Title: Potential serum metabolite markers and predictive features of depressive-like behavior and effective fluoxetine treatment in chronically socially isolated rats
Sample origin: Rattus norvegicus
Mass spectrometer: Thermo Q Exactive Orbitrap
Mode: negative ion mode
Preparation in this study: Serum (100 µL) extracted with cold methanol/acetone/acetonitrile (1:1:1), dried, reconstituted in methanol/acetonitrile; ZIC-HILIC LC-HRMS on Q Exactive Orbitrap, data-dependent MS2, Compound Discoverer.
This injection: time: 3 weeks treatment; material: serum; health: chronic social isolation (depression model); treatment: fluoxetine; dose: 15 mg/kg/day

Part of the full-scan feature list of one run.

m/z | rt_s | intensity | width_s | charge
173.007 | 313 | 1.4e4 | 30 | -
232.083 | 313 | 1.4e4 | 20 | -
369.061 | 313 | 1.3e4 | 13 | -
165.031 | 313 | 1.2e4 | 40 | -
129.040 | 313 | 9.9e3 | 23 | -
172.992 | 313 | 8.5e3 | 30 | -
167.057 | 316 | 3.8e5 | 16 | -
86.000 | 316 | 3.2e5 | 10 | -
219.069 | 316 | 2.4e5 | 20 | 1
185.013 | 316 | 2.3e5 | 16 | -
251.095 | 316 | 1.5e5 | 16 | -
73.030 | 316 | 1.2e5 | 63 | -
211.083 | 316 | 8.6e4 | 16 | -
132.031 | 316 | 7.9e4 | 23 | -
411.108 | 316 | 7.0e4 | 16 | 1
145.063 | 316 | 6.7e4 | 16 | -
323.059 | 316 | 5.9e4 | 26 | 1
223.050 | 316 | 4.8e4 | 16 | -
265.083 | 316 | 4.7e4 | 16 | -
92.929 | 316 | 4.2e4 | 36 | -
337.039 | 316 | 4.0e4 | 30 | -
204.052 | 316 | 3.5e4 | 26 | -
146.047 | 316 | 3.3e4 | 23 | -
169.063 | 316 | 3.0e4 | 16 | -
94.926 | 316 | 2.8e4 | 33 | -
269.114 | 316 | 2.6e4 | 20 | -
236.060 | 316 | 2.5e4 | 16 | -
279.089 | 316 | 1.6e4 | 20 | -
263.077 | 316 | 1.4e4 | 63 | -
221.903 | 316 | 1.3e4 | 46 | -
353.200 | 316 | 1.3e4 | 43 | -
255.822 | 316 | 1.3e4 | 40 | -
230.067 | 316 | 1.2e4 | 20 | -
124.973 | 316 | 1.2e4 | 56 | -
143.036 | 316 | 7.9e3 | 13 | -
103.041 | 320 | 2.7e5 | 27 | -
201.054 | 320 | 5.8e4 | 13 | -
119.948 | 320 | 5.6e4 | 43 | -
234.008 | 320 | 3.3e4 | 16 | -
421.136 | 320 | 3.3e4 | 16 | -
438.127 | 320 | 2.8e4 | 16 | -
165.078 | 320 | 2.6e4 | 13 | -
539.286 | 320 | 2.0e4 | 20 | -
189.859 | 320 | 1.9e4 | 40 | -
156.031 | 320 | 1.7e4 | 33 | -
247.028 | 320 | 1.2e4 | 13 | -
92.008 | 320 | 1.1e4 | 13 | -
146.984 | 320 | 1.1e4 | 33 | -
241.977 | 320 | 9.9e3 | 43 | -
69.035 | 320 | 9.5e3 | 40 | -
151.016 | 320 | 8.9e3 | 23 | -
98.908 | 320 | 8.8e3 | 36 | -
204.945 | 320 | 8.1e3 | 33 | -
169.835 | 323 | 1.2e4 | 17 | -
361.980 | 323 | 1.1e4 | 13 | -
456.072 | 326 | 7.4e4 | 17 | -
431.142 | 326 | 5.0e4 | 17 | -
343.140 | 326 | 1.2e4 | 20 | -
145.042 | 326 | 1.0e4 | 17 | -
123.010 | 326 | 1.0e4 | 17 | -
114.935 | 326 | 9.1e3 | 50 | -
277.002 | 330 | 4.3e5 | 27 | 1
472.066 | 330 | 1.6e5 | 17 | 1
521.071 | 330 | 7.1e4 | 20 | -
197.046 | 330 | 5.7e4 | 23 | -
148.042 | 330 | 4.6e4 | 20 | -
367.045 | 330 | 3.8e4 | 17 | -
187.862 | 330 | 3.0e4 | 43 | -
280.036 | 330 | 2.1e4 | 17 | -
206.050 | 330 | 2.1e4 | 37 | -
294.065 | 330 | 2.0e4 | 23 | -
69.761 | 330 | 1.6e4 | 13 | -
480.126 | 330 | 1.5e4 | 13 | -
127.872 | 330 | 8.7e3 | 30 | -
349.089 | 333 | 4.4e5 | 17 | 1
331.078 | 333 | 3.1e5 | 17 | 1
111.021 | 333 | 2.4e5 | 17 | -
230.115 | 333 | 2.2e5 | 20 | 1
110.026 | 333 | 2.1e5 | 17 | -
419.094 | 333 | 1.9e5 | 17 | 1
363.104 | 333 | 1.7e5 | 17 | 1
487.132 | 333 | 1.2e5 | 13 | -
375.130 | 333 | 1.0e5 | 20 | 1
200.057 | 333 | 9.8e4 | 17 | -
140.036 | 333 | 7.9e4 | 17 | -
404.966 | 333 | 7.4e4 | 17 | -
122.026 | 333 | 7.2e4 | 20 | -
162.840 | 333 | 7.0e4 | 36 | -
152.036 | 333 | 7.0e4 | 17 | -
523.108 | 333 | 6.5e4 | 13 | -
406.963 | 333 | 5.4e4 | 17 | -
244.060 | 333 | 4.2e4 | 13 | -
474.184 | 333 | 4.1e4 | 23 | -
280.950 | 333 | 4.0e4 | 17 | -
468.972 | 333 | 3.6e4 | 13 | -
454.114 | 333 | 3.5e4 | 13 | -
311.050 | 333 | 3.5e4 | 17 | -
371.005 | 333 | 3.4e4 | 10 | -
341.079 | 333 | 3.2e4 | 17 | -
307.969 | 333 | 3.2e4 | 23 | -
293.110 | 333 | 2.9e4 | 20 | -
408.961 | 333 | 2.6e4 | 17 | -
164.837 | 333 | 2.5e4 | 36 | -
82.030 | 333 | 2.4e4 | 27 | -
361.088 | 333 | 2.2e4 | 13 | -
525.105 | 333 | 2.0e4 | 13 | -
357.055 | 333 | 2.0e4 | 13 | -
391.099 | 333 | 1.7e4 | 13 | -
182.023 | 333 | 1.7e4 | 20 | -
393.115 | 333 | 1.7e4 | 17 | -
153.032 | 333 | 1.6e4 | 20 | -
124.042 | 333 | 1.6e4 | 23 | -
401.083 | 333 | 1.5e4 | 13 | -
373.002 | 333 | 1.5e4 | 13 | -
231.088 | 333 | 1.0e4 | 23 | -
484.067 | 336 | 2.6e5 | 13 | 1
513.136 | 336 | 6.2e4 | 13 | -
475.066 | 336 | 5.5e4 | 13 | -
583.256 | 336 | 4.6e4 | 13 | 1
426.015 | 336 | 3.9e4 | 13 | -
758.355 | 336 | 2.7e4 | 13 | -
150.024 | 336 | 2.6e4 | 20 | -
485.977 | 336 | 2.1e4 | 13 | -
94.005 | 336 | 1.8e4 | 109 | -
237.993 | 336 | 1.7e4 | 13 | -
123.972 | 336 | 1.4e4 | 13 | -
291.098 | 336 | 1.4e4 | 17 | -
156.006 | 336 | 1.2e4 | 83 | -
151.027 | 336 | 1.1e4 | 17 | -
194.083 | 336 | 1.0e4 | 73 | -
106.006 | 336 | 1.0e4 | 33 | -
145.925 | 336 | 9.9e3 | 20 | -
189.951 | 336 | 8.1e3 | 53 | -
211.047 | 336 | 7.3e3 | 23 | -
86.000 | 340 | 2.6e5 | 20 | -
536.209 | 340 | 7.7e4 | 13 | -
138.032 | 340 | 3.5e4 | 30 | -
244.029 | 340 | 2.6e4 | 17 | -
180.025 | 340 | 2.1e4 | 17 | -
120.998 | 340 | 1.9e4 | 33 | -
191.995 | 340 | 8.6e3 | 96 | -
230.997 | 343 | 4.2e5 | 20 | 1
269.067 | 343 | 2.6e5 | 20 | 1
160.041 | 343 | 2.6e5 | 20 | -
261.007 | 343 | 1.9e5 | 17 | 1
173.010 | 343 | 1.8e5 | 17 | -
116.908 | 343 | 1.7e5 | 96 | -
197.809 | 343 | 1.2e5 | 109 | -
195.811 | 343 | 1.0e5 | 99 | -
83.025 | 343 | 9.5e4 | 149 | -
246.992 | 343 | 8.2e4 | 20 | -
135.972 | 343 | 7.8e4 | 36 | -
361.074 | 343 | 7.7e4 | 13 | -
217.053 | 343 | 7.6e4 | 56 | -
152.999 | 343 | 7.0e4 | 17 | -
188.987 | 343 | 6.9e4 | 17 | -
186.046 | 343 | 6.5e4 | 56 | -
554.315 | 343 | 6.1e4 | 23 | 1
199.806 | 343 | 5.2e4 | 27 | -
194.961 | 343 | 5.0e4 | 30 | -
93.010 | 343 | 4.7e4 | 66 | -
79.957 | 343 | 3.2e4 | 30 | -
265.011 | 343 | 3.2e4 | 20 | -
516.139 | 343 | 3.0e4 | 13 | -
332.062 | 343 | 2.8e4 | 13 | -
472.001 | 343 | 2.7e4 | 13 | -
85.030 | 343 | 2.7e4 | 27 | -
69.009 | 343 | 2.3e4 | 106 | -
356.066 | 343 | 2.3e4 | 13 | -
324.975 | 343 | 2.3e4 | 17 | -
181.034 | 343 | 2.3e4 | 20 | -
216.057 | 343 | 2.1e4 | 56 | -
159.034 | 343 | 1.9e4 | 20 | -
450.108 | 343 | 1.7e4 | 13 | -
106.982 | 343 | 1.7e4 | 17 | -
111.010 | 343 | 1.5e4 | 17 | -
155.953 | 343 | 1.3e4 | 60 | -
366.967 | 343 | 1.2e4 | 17 | -
383.056 | 343 | 1.1e4 | 13 | -
125.874 | 343 | 1.1e4 | 40 | -
60.000 | 343 | 1.0e4 | 13 | -
308.117 | 346 | 2.1e5 | 20 | 1
473.181 | 346 | 1.8e5 | 13 | -
231.099 | 346 | 1.4e5 | 23 | -
507.165 | 346 | 1.3e5 | 17 | -
158.047 | 346 | 1.1e5 | 27 | -
533.144 | 346 | 5.1e4 | 13 | -
470.349 | 346 | 4.4e4 | 13 | -
89.004 | 346 | 4.4e4 | 20 | -
567.129 | 346 | 4.0e4 | 10 | -
89.035 | 346 | 3.9e4 | 33 | -
166.015 | 346 | 3.6e4 | 43 | -
236.971 | 346 | 3.5e4 | 17 | -
755.290 | 346 | 3.3e4 | 13 | -
695.327 | 346 | 2.8e4 | 13 | -
412.139 | 346 | 2.4e4 | 13 | -
807.429 | 346 | 2.3e4 | 20 | -
201.039 | 346 | 1.5e4 | 83 | -
263.023 | 346 | 1.4e4 | 13 | -
165.907 | 346 | 8.8e3 | 46 | -
173.058 | 350 | 2.9e5 | 23 | 1
232.976 | 350 | 1.7e5 | 17 | 1
235.069 | 350 | 1.1e5 | 13 | -
157.038 | 350 | 9.6e4 | 13 | -
336.152 | 350 | 8.3e4 | 20 | -
282.135 | 350 | 7.2e4 | 23 | 1
206.083 | 350 | 6.6e4 | 17 | -
208.062 | 350 | 5.0e4 | 23 | -
155.047 | 350 | 4.2e4 | 20 | -
653.257 | 350 | 3.5e4 | 13 | -
502.156 | 350 | 3.0e4 | 20 | -
186.093 | 350 | 2.4e4 | 30 | -
620.276 | 350 | 2.3e4 | 36 | -
144.083 | 350 | 2.3e4 | 17 | -
311.077 | 350 | 1.9e4 | 17 | -
399.147 | 350 | 1.9e4 | 17 | -
281.248 | 350 | 1.8e4 | 13 | -
432.151 | 350 | 1.3e4 | 13 | -
626.288 | 350 | 9.0e3 | 20 | -
389.120 | 353 | 1.5e5 | 20 | -
276.018 | 353 | 5.5e4 | 23 | -
362.101 | 353 | 3.5e4 | 20 | -
468.333 | 353 | 1.8e4 | 13 | -
444.333 | 356 | 4.4e4 | 13 | -
773.535 | 356 | 2.7e4 | 20 | -
364.017 | 356 | 1.9e4 | 43 | -
292.086 | 356 | 1.8e4 | 13 | -
110.001 | 356 | 1.6e4 | 50 | -
186.915 | 356 | 1.2e4 | 53 | -
188.094 | 356 | 1.1e4 | 27 | -
145.078 | 359 | 4.7e5 | 13 | -
187.043 | 359 | 2.6e5 | 60 | -
203.038 | 359 | 1.9e5 | 60 | -
805.417 | 359 | 1.6e5 | 13 | 1
66.010 | 359 | 1.1e5 | 49 | -
243.968 | 359 | 1.0e5 | 70 | -
204.052 | 359 | 8.5e4 | 17 | -
73.971 | 359 | 7.9e4 | 231 | -
137.037 | 359 | 6.3e4 | 17 | -
251.086 | 359 | 5.2e4 | 13 | -
730.360 | 359 | 3.9e4 | 10 | -
115.022 | 359 | 3.2e4 | 60 | -
135.031 | 359 | 2.9e4 | 73 | -
747.519 | 359 | 2.7e4 | 17 | 1
219.032 | 359 | 2.7e4 | 53 | -
185.057 | 359 | 2.4e4 | 17 | -
745.502 | 359 | 2.3e4 | 17 | -
108.047 | 359 | 2.2e4 | 20 | -
218.036 | 359 | 1.5e4 | 36 | -
858.521 | 359 | 1.3e4 | 23 | -
233.155 | 359 | 1.2e4 | 27 | -
128.961 | 359 | 8.8e3 | 50 | -
129.032 | 359 | 8.7e3 | 26 | -
376.144 | 359 | 7.6e3 | 17 | -
188.036 | 363 | 4.0e5 | 20 | 1
144.047 | 363 | 3.9e5 | 20 | -
473.145 | 363 | 3.2e5 | 13 | -
481.183 | 363 | 6.6e4 | 17 | -
315.083 | 363 | 5.6e4 | 20 | -
181.018 | 363 | 3.7e4 | 23 | -
138.032 | 363 | 3.7e4 | 17 | -
412.182 | 363 | 3.0e4 | 20 | -
261.073 | 363 | 2.8e4 | 33 | -
173.094 | 363 | 1.9e4 | 17 | -
775.548 | 363 | 1.6e4 | 13 | -
378.159 | 363 | 1.6e4 | 33 | -
629.299 | 363 | 1.4e4 | 23 | -
833.518 | 363 | 1.3e4 | 30 | -
472.079 | 363 | 1.2e4 | 46 | -
393.115 | 363 | 1.2e4 | 13 | -
585.287 | 366 | 4.9e5 | 17 | 1
510.230 | 366 | 1.3e5 | 17 | -
280.078 | 366 | 9.8e4 | 20 | -
619.272 | 366 | 7.3e4 | 33 | -
592.305 | 366 | 6.0e4 | 17 | -
395.008 | 366 | 5.8e4 | 13 | -
130.089 | 366 | 3.3e4 | 53 | -
292.157 | 366 | 2.8e4 | 17 | -
110.099 | 366 | 2.5e4 | 23 | -
454.044 | 366 | 2.5e4 | 26 | -
190.073 | 366 | 2.5e4 | 23 | -
199.073 | 366 | 2.5e4 | 20 | -
392.065 | 366 | 2.3e4 | 20 | -
456.041 | 366 | 2.1e4 | 26 | -
254.164 | 366 | 1.6e4 | 30 | -
158.010 | 366 | 9.9e3 | 33 | -
147.031 | 369 | 4.4e5 | 36 | -
248.150 | 369 | 3.3e5 | 20 | 1
328.117 | 369 | 2.3e5 | 23 | 1
447.134 | 369 | 2.2e5 | 13 | 1
299.157 | 369 | 2.1e5 | 23 | -
280.086 | 369 | 1.8e5 | 17 | -
468.172 | 369 | 1.1e5 | 23 | 1
152.109 | 369 | 1.1e5 | 20 | -
191.021 | 369 | 9.9e4 | 73 | -
393.037 | 369 | 9.1e4 | 20 | -
398.167 | 369 | 8.5e4 | 23 | 1
89.047 | 369 | 7.6e4 | 23 | -
377.118 | 369 | 7.6e4 | 23 | -
390.158 | 369 | 7.6e4 | 23 | 1
115.078 | 369 | 7.5e4 | 20 | -
362.153 | 369 | 5.8e4 | 36 | -
594.204 | 369 | 5.0e4 | 17 | -
302.060 | 369 | 4.6e4 | 30 | -
740.282 | 369 | 4.6e4 | 13 | -
527.155 | 369 | 4.3e4 | 13 | -
140.109 | 369 | 4.2e4 | 17 | -
607.270 | 369 | 4.1e4 | 17 | -
406.152 | 369 | 3.2e4 | 23 | -
136.042 | 369 | 3.2e4 | 17 | -
194.119 | 369 | 3.1e4 | 20 | -
360.128 | 369 | 2.8e4 | 23 | -
179.116 | 369 | 2.8e4 | 36 | -
510.252 | 369 | 2.6e4 | 13 | -
416.123 | 369 | 2.5e4 | 26 | -
389.161 | 369 | 2.4e4 | 20 | -
382.172 | 369 | 2.2e4 | 20 | -
364.052 | 369 | 2.2e4 | 33 | -
124.042 | 369 | 2.2e4 | 13 | -
350.099 | 369 | 2.1e4 | 30 | -
134.099 | 369 | 2.0e4 | 17 | -
204.041 | 369 | 1.9e4 | 40 | -
433.068 | 369 | 1.8e4 | 17 | -
426.162 | 369 | 1.8e4 | 23 | -
350.128 | 369 | 1.8e4 | 17 | -
188.046 | 369 | 1.7e4 | 63 | -
346.168 | 369 | 1.7e4 | 13 | -
410.165 | 369 | 1.7e4 | 23 | -
442.193 | 369 | 1.7e4 | 36 | -
472.203 | 369 | 1.4e4 | 23 | -
231.032 | 369 | 1.4e4 | 40 | -
236.060 | 369 | 1.3e4 | 23 | -
294.155 | 369 | 1.3e4 | 26 | -
73.037 | 369 | 1.2e4 | 13 | -
149.025 | 369 | 9.6e3 | 26 | -
329.969 | 369 | 9.4e3 | 36 | -
289.037 | 369 | 7.1e3 | 20 | -
103.041 | 373 | 3.4e5 | 46 | -
129.057 | 373 | 3.3e5 | 13 | -
286.003 | 373 | 3.0e5 | 13 | -
246.992 | 373 | 1.6e5 | 13 | -
288.109 | 373 | 4.5e4 | 20 | -
723.497 | 373 | 2.6e4 | 23 | -
420.148 | 373 | 1.3e4 | 23 | -
84.991 | 373 | 9.3e3 | 36 | -
217.977 | 373 | 8.2e3 | 43 | -
201.058 | 373 | 7.1e3 | 16 | -
73.030 | 376 | 1.1e5 | 23 | -
268.050 | 376 | 7.4e4 | 13 | -
247.003 | 376 | 6.7e4 | 16 | -
146.967 | 376 | 5.8e4 | 43 | -
250.064 | 376 | 3.8e4 | 13 | -
234.972 | 376 | 3.6e4 | 13 | -
379.161 | 376 | 2.1e4 | 13 | -
695.467 | 376 | 1.8e4 | 20 | -
242.013 | 376 | 1.5e4 | 13 | -
222.070 | 376 | 1.2e4 | 13 | -
861.551 | 376 | 1.1e4 | 43 | -
99.046 | 376 | 1.1e4 | 79 | -
642.262 | 379 | 7.2e4 | 13 | -
109.031 | 379 | 5.5e4 | 20 | -
153.020 | 379 | 5.0e4 | 16 | -
173.083 | 379 | 4.0e4 | 23 | -
248.922 | 379 | 2.1e4 | 43 | -
269.947 | 379 | 1.5e4 | 56 | -
174.003 | 379 | 1.4e4 | 40 | -
139.016 | 379 | 1.0e4 | 50 | -
699.497 | 379 | 9.3e3 | 13 | -
346.108 | 383 | 1.1e5 | 16 | -
278.070 | 383 | 9.7e4 | 17 | -
738.508 | 383 | 3.9e4 | 17 | -
229.083 | 383 | 1.7e4 | 16 | -
221.013 | 383 | 1.5e4 | 36 | -
89.042 | 383 | 1.2e4 | 33 | -
90.020 | 383 | 1.0e4 | 43 | -
197.809 | 386 | 1.2e5 | 26 | -
195.811 | 386 | 9.7e4 | 26 | -
482.134 | 386 | 8.4e4 | 13 | -
199.806 | 386 | 6.0e4 | 16 | -
89.016 | 386 | 5.5e4 | 33 | -
89.035 | 386 | 5.3e4 | 33 | -
395.080 | 386 | 5.2e4 | 23 | -
671.465 | 386 | 2.4e4 | 29 | -
228.981 | 386 | 2.3e4 | 13 | -
312.058 | 386 | 2.2e4 | 13 | -
187.098 | 386 | 1.5e4 | 103 | -
82.946 | 386 | 8.9e3 | 13 | -
379.013 | 389 | 5.0e5 | 20 | 1
807.432 | 389 | 9.6e4 | 16 | -
313.093 | 389 | 8.5e4 | 13 | -
89.047 | 389 | 7.5e4 | 30 | -
212.042 | 389 | 6.0e4 | 10 | -
247.063 | 389 | 3.6e4 | 16 | -
306.102 | 389 | 2.1e4 | 16 | -
259.963 | 389 | 2.0e4 | 79 | -
255.066 | 389 | 1.5e4 | 16 | -
400.994 | 389 | 1.3e4 | 13 | -
480.114 | 392 | 1.5e5 | 13 | -
71.014 | 392 | 9.9e4 | 36 | -
74.025 | 392 | 8.3e4 | 13 | -
